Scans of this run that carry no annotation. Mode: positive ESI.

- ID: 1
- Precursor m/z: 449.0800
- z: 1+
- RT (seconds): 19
m/z;intensity
72.0061;0.049
112.0512;0.074
177.0637;0.070
195.0747;0.076
203.0427;0.073
251.0632;0.074
257.0444;0.062
279.0587;0.120
287.2178;0.058
320.0341;0.604
321.0362;0.070
449.0780;1.000
END

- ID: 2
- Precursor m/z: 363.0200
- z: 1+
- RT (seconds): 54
m/z;intensity
199.9819;0.091
217.9925;1.000
218.9968;0.128
363.0204;0.731
END

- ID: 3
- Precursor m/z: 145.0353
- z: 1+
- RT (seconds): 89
m/z;intensity
55.9349;0.010
62.9295;0.168
78.9973;0.025
84.9599;0.095
97.0077;0.066
103.9557;0.137
104.0088;0.054
118.9674;0.021
121.9662;1.000
122.0193;0.980
122.9701;0.011
123.0229;0.011
126.9555;0.030
END

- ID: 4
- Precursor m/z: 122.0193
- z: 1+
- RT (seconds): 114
m/z;intensity
60.9870;0.030
62.9295;0.145
72.9374;0.020
78.9973;0.048
80.9404;0.009
80.9453;0.035
80.9929;0.007
97.0077;0.196
99.0033;0.050
103.9557;0.024
104.0087;0.042
116.9661;0.036
120.0237;0.012
122.0194;1.000
END

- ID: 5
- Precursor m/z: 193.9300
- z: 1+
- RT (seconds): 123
m/z;intensity
58.0656;0.324
84.9600;0.011
107.0492;0.041
135.0441;1.000
170.9141;0.233
184.9327;0.013
188.9247;0.455
193.9302;0.354
END

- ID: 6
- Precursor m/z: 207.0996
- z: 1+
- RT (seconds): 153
m/z;intensity
51.9824;0.043
115.9633;0.061
149.0601;0.115
184.9700;0.268
202.9802;0.071
207.0993;1.000
END

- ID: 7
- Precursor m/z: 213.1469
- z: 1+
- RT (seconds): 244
m/z;intensity
55.9850;0.026
84.9599;0.049
88.0755;0.124
129.0476;0.067
131.9302;0.152
145.0428;0.076
149.9405;0.154
154.9897;0.041
195.1310;0.075
213.1447;1.000
END

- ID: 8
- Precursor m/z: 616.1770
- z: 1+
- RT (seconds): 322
m/z;intensity
67.9529;0.005
70.0654;0.010
72.0812;0.010
84.0808;0.008
86.0965;0.025
470.1175;0.007
498.1510;0.141
499.1547;0.024
543.1533;0.005
557.1637;0.491
558.1655;0.099
616.1771;1.000
END

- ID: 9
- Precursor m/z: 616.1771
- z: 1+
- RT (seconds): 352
m/z;intensity
52.9316;0.037
74.9887;0.040
99.1235;0.041
132.0188;0.043
169.0683;0.050
498.1475;0.080
557.1609;0.499
558.1667;0.060
616.1793;1.000
END

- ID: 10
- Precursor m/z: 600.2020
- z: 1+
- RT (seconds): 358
m/z;intensity
104.1072;0.124
106.0201;0.055
187.9157;0.061
227.9357;0.083
235.0418;0.060
283.9631;0.077
301.0031;0.063
302.0493;0.053
330.0009;0.054
359.1633;0.070
495.1600;1.000
496.1631;0.100
511.5640;0.062
583.2770;0.064
END

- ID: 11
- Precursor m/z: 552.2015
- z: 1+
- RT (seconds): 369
m/z;intensity
63.9253;0.038
181.9302;0.164
214.9894;0.042
226.9403;0.078
227.9358;0.966
245.9455;0.048
252.2680;0.074
256.9391;0.057
283.9615;1.000
369.2502;0.040
422.1762;0.062
END

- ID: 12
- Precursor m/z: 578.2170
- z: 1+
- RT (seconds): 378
m/z;intensity
106.0498;0.115
181.9302;0.134
188.9245;0.113
199.9403;0.101
208.9297;0.112
226.9400;0.303
227.9357;1.000
283.9615;0.958
295.9614;0.144
313.9715;0.154
337.1813;0.092
471.1592;0.132
473.1750;0.834
491.1838;0.342
END

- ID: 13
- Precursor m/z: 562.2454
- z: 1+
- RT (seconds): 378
m/z;intensity
83.9477;0.026
154.9420;0.128
184.0735;0.249
192.9579;0.039
210.9681;0.183
228.9780;0.121
457.2036;0.261
475.2130;1.000
476.2173;0.114
532.2335;0.054
562.2465;0.039
END

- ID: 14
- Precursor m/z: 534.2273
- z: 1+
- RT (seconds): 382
m/z;intensity
104.1067;0.057
151.8990;0.048
188.9247;0.064
195.9454;0.223
208.9292;0.086
213.9561;1.000
226.9406;0.342
251.9736;0.063
269.9824;0.375
350.8685;0.049
471.1610;0.132
473.1732;0.370
491.1847;0.235
492.2142;0.070
END

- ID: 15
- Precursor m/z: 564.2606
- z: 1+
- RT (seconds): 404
m/z;intensity
136.9314;0.259
154.9422;0.322
155.0111;0.078
172.9523;0.332
184.0734;0.095
192.9585;0.060
210.9673;0.302
228.9782;0.252
229.9731;0.062
341.3054;0.179
421.2008;0.061
459.2172;0.173
477.2292;1.000
534.2502;0.354
END

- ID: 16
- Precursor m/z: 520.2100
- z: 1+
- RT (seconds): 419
m/z;intensity
89.0752;0.025
184.9299;0.317
202.9402;0.281
222.9452;0.035
240.9561;1.000
247.7907;0.029
258.9669;0.162
305.9860;0.029
423.1607;0.063
465.1707;0.035
479.1833;0.264
END

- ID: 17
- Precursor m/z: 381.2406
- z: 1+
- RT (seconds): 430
m/z;intensity
53.9470;0.045
86.0971;0.060
129.0483;0.081
133.1672;0.050
145.0427;0.125
170.9966;0.055
335.3794;0.060
381.2401;1.000
END

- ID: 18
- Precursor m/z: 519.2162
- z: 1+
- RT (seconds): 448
m/z;intensity
114.8753;0.053
198.9448;0.225
216.9566;0.269
226.9406;0.329
254.9714;0.608
261.9771;0.065
272.9852;0.097
331.1369;0.091
331.6704;0.067
333.1515;1.000
337.1818;0.315
466.0471;0.064
519.2183;0.392
END

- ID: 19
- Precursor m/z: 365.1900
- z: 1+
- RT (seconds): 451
m/z;intensity
70.9581;0.034
72.9375;0.054
90.9476;0.027
279.1042;0.125
281.1196;0.285
283.1347;0.187
297.1154;0.034
299.1300;0.135
301.1456;1.000
302.1488;0.095
319.1563;0.473
320.1604;0.034
324.1619;0.074
342.1718;0.028
END

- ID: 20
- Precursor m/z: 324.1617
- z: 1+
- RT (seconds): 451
m/z;intensity
70.9582;0.096
196.2512;0.062
213.8892;0.085
231.8993;0.128
241.8842;0.324
259.8948;0.230
279.1036;0.288
281.1195;0.498
283.1353;0.143
294.0752;0.059
297.1131;0.079
299.1304;0.358
301.1465;1.000
319.1553;0.637
END

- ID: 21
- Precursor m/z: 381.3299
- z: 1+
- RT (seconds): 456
m/z;intensity
129.0475;0.082
145.0429;0.103
234.2736;0.066
365.2986;0.067
381.3306;1.000
END

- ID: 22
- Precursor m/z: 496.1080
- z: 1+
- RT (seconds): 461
m/z;intensity
104.1070;0.247
184.0734;0.186
208.8821;0.054
305.1203;0.087
307.1351;0.786
309.1504;1.000
310.1520;0.075
327.1620;0.488
350.1839;0.061
417.0258;0.057
417.1042;0.067
455.0820;0.695
456.0779;0.076
473.0928;0.767
END

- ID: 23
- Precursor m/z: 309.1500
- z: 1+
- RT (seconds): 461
m/z;intensity
55.9349;0.044
70.9582;0.085
72.9373;0.165
81.0700;0.063
90.9478;0.106
151.0205;0.068
165.0364;0.043
237.0577;0.046
243.0679;0.049
255.0675;0.046
303.1038;0.050
305.1192;0.217
307.1351;0.886
309.1507;1.000
END

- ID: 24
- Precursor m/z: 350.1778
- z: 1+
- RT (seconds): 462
m/z;intensity
70.9582;0.066
72.9374;0.129
90.9476;0.065
151.0205;0.056
165.0362;0.071
229.0518;0.120
305.1191;0.093
307.1350;0.485
309.1506;0.608
310.1541;0.051
325.1461;0.064
327.1616;1.000
328.1651;0.103
350.1780;0.061
END

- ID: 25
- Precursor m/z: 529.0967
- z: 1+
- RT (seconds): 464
m/z;intensity
55.9349;0.052
70.9582;0.064
72.9375;0.174
90.9476;0.067
91.0541;0.056
144.9947;0.041
165.0004;0.068
175.0209;0.038
178.9791;0.076
189.0353;0.046
225.0220;0.044
383.1667;1.000
384.1712;0.163
416.2403;0.039
END

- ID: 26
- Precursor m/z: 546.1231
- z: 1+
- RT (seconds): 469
m/z;intensity
70.9581;0.034
72.9374;0.120
90.9480;0.029
126.9833;0.029
128.9643;0.049
143.1109;0.037
168.9944;0.038
189.0361;0.028
213.0373;0.034
227.0363;0.034
339.1392;0.035
357.1524;0.057
359.1671;1.000
360.1708;0.132
END

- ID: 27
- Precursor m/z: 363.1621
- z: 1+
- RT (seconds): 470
m/z;intensity
132.9958;0.416
142.9797;0.601
159.0115;0.437
171.0114;0.312
172.9911;0.282
176.9852;0.512
187.0061;0.505
191.0011;0.799
205.0165;0.339
213.0217;0.474
225.0223;0.424
227.0385;0.325
231.0323;0.769
363.1633;1.000
END

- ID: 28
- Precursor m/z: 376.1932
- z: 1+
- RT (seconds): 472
m/z;intensity
72.9374;0.030
90.9478;0.021
237.0571;0.036
255.0667;0.027
283.1147;0.027
329.1205;0.017
331.1350;0.070
333.1508;0.203
334.1574;0.023
335.1667;1.000
336.1696;0.121
351.1619;0.018
353.1778;0.017
376.1938;0.027
END

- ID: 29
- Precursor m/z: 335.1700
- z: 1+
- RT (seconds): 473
m/z;intensity
55.9349;0.036
70.9582;0.031
72.9374;0.066
90.9477;0.037
128.9634;0.025
237.0576;0.052
243.0670;0.023
255.0669;0.046
281.0982;0.027
283.1146;0.049
329.1201;0.027
331.1356;0.100
333.1510;0.327
335.1667;1.000
END

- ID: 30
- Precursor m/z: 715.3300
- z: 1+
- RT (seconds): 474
m/z;intensity
104.0133;0.023
184.0726;0.031
237.0571;0.037
243.0680;0.035
255.0666;0.039
331.1371;0.100
333.1491;0.303
335.1668;1.000
335.2070;0.038
336.1704;0.092
351.1605;0.025
435.0990;0.020
459.0822;0.022
715.3370;0.024
END

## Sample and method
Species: Mus musculus
Instrument: Q Exactive
Preparation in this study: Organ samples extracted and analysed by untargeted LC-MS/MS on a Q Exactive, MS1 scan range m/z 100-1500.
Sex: female
Material: lung
Data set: ABX 3D Mouse Plates 22-28
Keywords: 3DMouse
